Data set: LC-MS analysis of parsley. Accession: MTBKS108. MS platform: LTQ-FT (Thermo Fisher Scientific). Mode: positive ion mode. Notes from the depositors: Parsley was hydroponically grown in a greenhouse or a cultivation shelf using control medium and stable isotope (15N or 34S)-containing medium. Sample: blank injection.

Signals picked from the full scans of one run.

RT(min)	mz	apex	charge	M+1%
63.60	552.904	7.7e3	-	-
63.60	391.284	4.6e3	-	-
63.68	324.207	1.2e4	-	-
63.71	614.312	1.1e4	-	-
63.71	691.098	9.9e3	-	-
63.71	502.624	5.9e3	-	-
63.71	1105.735	4.2e3	-	-
63.75	552.872	7.9e3	-	-
63.75	1348.920	3.9e3	-	-
63.79	502.617	4.9e3	-	-
63.83	324.207	1.1e4	-	-
63.83	614.295	9.2e3	-	-
63.83	502.609	6.1e3	-	-
63.86	552.864	6.3e3	-	-
63.94	614.323	9.9e3	-	-
63.94	552.895	9.0e3	-	-
63.94	691.114	8.5e3	-	-
63.94	789.841	4.5e3	-	-
63.97	502.631	5.7e3	-	-
64.01	343.266	4.4e3	-	-
64.12	341.250	6.1e3	-	-
64.16	614.335	1.1e4	-	-
64.23	614.346	7.8e3	-	-
64.27	324.207	1.2e4	1	23
64.31	552.903	9.2e3	-	-
64.34	327.271	4.0e3	3	29
64.45	552.875	5.5e3	-	-
64.45	502.625	4.8e3	-	-
64.49	614.312	9.8e3	-	-
64.49	552.883	8.7e3	-	-
64.49	691.098	8.2e3	-	-
64.49	249.206	4.0e3	-	-
64.53	614.323	1.1e4	-	-
64.53	691.111	8.6e3	-	-
64.64	614.348	1.2e4	-	-
64.64	552.915	1.1e4	-	-
64.64	691.140	9.8e3	-	-
64.64	502.652	7.2e3	-	-
64.64	394.943	4.6e3	-	-
64.64	425.323	4.3e3	-	-
64.71	789.853	5.4e3	-	-
64.78	614.322	1.2e4	-	-
64.78	198.185	5.4e3	-	-
64.78	327.271	4.7e3	-	-
64.78	394.927	4.5e3	-	-
64.78	1348.918	4.3e3	-	-
64.78	1343.882	4.0e3	-	-
64.82	341.250	6.6e3	-	-
64.90	1105.782	4.3e3	-	-
64.93	614.311	1.2e4	-	-
64.93	552.883	1.1e4	-	-
64.93	691.100	9.9e3	-	-
64.93	502.623	7.4e3	-	-
64.93	327.271	4.9e3	-	-
64.93	394.921	4.1e3	-	-
64.98	343.266	5.5e3	-	-
65.06	614.358	4.3e3	-	-
65.09	614.346	1.2e4	-	-
65.09	691.137	9.4e3	-	-
65.09	789.866	5.7e3	-	-
65.13	552.917	1.0e4	-	-
65.13	394.944	4.2e3	-	-
65.24	552.884	7.3e3	-	-
65.28	614.328	1.2e4	-	-
65.28	552.898	1.1e4	-	-
65.28	1382.198	5.4e3	-	-
65.28	394.930	4.1e3	-	-
65.31	502.636	7.1e3	-	-
65.35	1105.771	4.6e3	-	-
65.39	789.848	6.2e3	-	-
65.39	230.247	4.4e3	-	-
65.39	921.486	3.9e3	-	-
65.42	324.207	1.2e4	-	-
65.42	198.185	4.8e3	-	-
65.42	230.248	4.6e3	-	-
65.46	552.910	6.9e3	-	-
65.50	230.248	6.4e3	-	-
65.50	614.316	6.0e3	-	-
65.50	327.271	5.6e3	-	-
65.54	552.918	9.6e3	-	-
65.54	502.653	6.2e3	-	-
65.61	502.643	8.0e3	-	-
65.61	394.935	4.5e3	-	-
65.61	425.311	4.1e3	-	-
65.64	614.335	1.3e4	-	-
65.64	691.125	1.1e4	-	-
65.64	1382.210	5.2e3	-	-
65.64	460.755	3.9e3	-	-
65.68	921.493	4.3e3	-	-
65.68	394.936	4.2e3	-	-
65.72	327.271	6.3e3	-	-
65.75	614.347	1.1e4	-	-
65.75	552.910	8.8e3	-	-
65.79	343.266	5.6e3	-	-
65.83	341.250	6.9e3	-	-
65.83	1348.918	4.3e3	-	-
65.87	552.894	9.9e3	-	-
65.90	343.266	5.8e3	-	-
65.90	327.271	5.4e3	-	-
65.94	324.207	1.2e4	-	-
